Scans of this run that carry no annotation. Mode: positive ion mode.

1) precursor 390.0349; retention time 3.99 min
71.0960 8 / 201.1527 51 / 223.0703 5 / 229.1450 10 / 229.1829 53 / 287.8956 21 / 349.0539 41 / 355.2591 30 /
355.2673 21 / 355.2854 100

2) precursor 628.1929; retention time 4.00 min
223.0631 23 / 266.9990 14 / 281.0498 15 / 285.0068 4 / 297.0832 8 / 341.0174 16 / 355.0695 85 / 371.1010 100 /
429.0894 13 / 445.1188 26 / 593.1484 7 / 611.1702 4 / 628.1928 53

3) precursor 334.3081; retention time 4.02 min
173.1165 9 / 201.1523 3 / 229.1884 5 / 256.9656 6 / 267.0196 2 / 299.1700 4 / 299.2278 19 / 299.2542 6 /
317.1841 6 / 334.3039 100

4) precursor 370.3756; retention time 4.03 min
57.0710 7 / 59.0626 90 / 60.0675 5 / 85.0640 8 / 88.1169 14 / 123.1147 15 / 135.1185 14 / 165.0920 8 /
227.1344 4 / 239.1736 9 / 311.2935 5 / 312.3258 44 / 335.3325 4 / 353.2887 9 / 353.3386 100

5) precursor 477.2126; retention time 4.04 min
147.0211 19 / 165.0293 15 / 183.0373 31 / 229.0003 62 / 328.2570 5 / 330.9282 8 / 361.0949 6 / 372.9557 8 /
379.1116 29 / 387.1586 6 / 417.1592 30 / 433.0154 6 / 435.1716 100 / 460.2692 5 / 477.2194 47

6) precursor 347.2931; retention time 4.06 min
220.9630 7 / 220.9767 4 / 329.2527 5 / 347.2895 100

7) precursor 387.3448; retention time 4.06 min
85.0643 45 / 236.9744 29 / 327.2199 34 / 369.3375 100

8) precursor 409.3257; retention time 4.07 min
149.0234 100 / 150.0260 58 / 167.0328 16 / 168.0376 7 / 279.1591 6 / 280.1597 10 / 392.2867 69 / 409.3284 10

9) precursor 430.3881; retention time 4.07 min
57.0731 1 / 71.0866 1 / 98.0952 2 / 156.1412 2 / 174.1478 6 / 239.2385 2 / 297.2766 23 / 412.3686 1 /
412.3866 1 / 413.3727 1 / 430.3880 100

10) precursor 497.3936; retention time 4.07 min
59.0619 21 / 59.0710 4 / 284.1767 9 / 302.1510 10 / 377.2220 16 / 413.2608 11 / 414.2727 45 / 415.2753 100 /
437.0337 11 / 439.3854 23 / 453.2527 23

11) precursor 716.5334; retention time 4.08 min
149.0241 18 / 167.0315 6 / 177.0903 25 / 221.1372 4 / 279.1656 5 / 325.3245 3 / 326.3424 43 / 390.0258 3 /
391.2825 53 / 503.2778 12 / 716.5320 100

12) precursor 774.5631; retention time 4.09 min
184.0725 24 / 449.3355 5 / 756.5493 100 / 774.5594 89

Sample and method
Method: positive mode
Run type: pooled QC
Study: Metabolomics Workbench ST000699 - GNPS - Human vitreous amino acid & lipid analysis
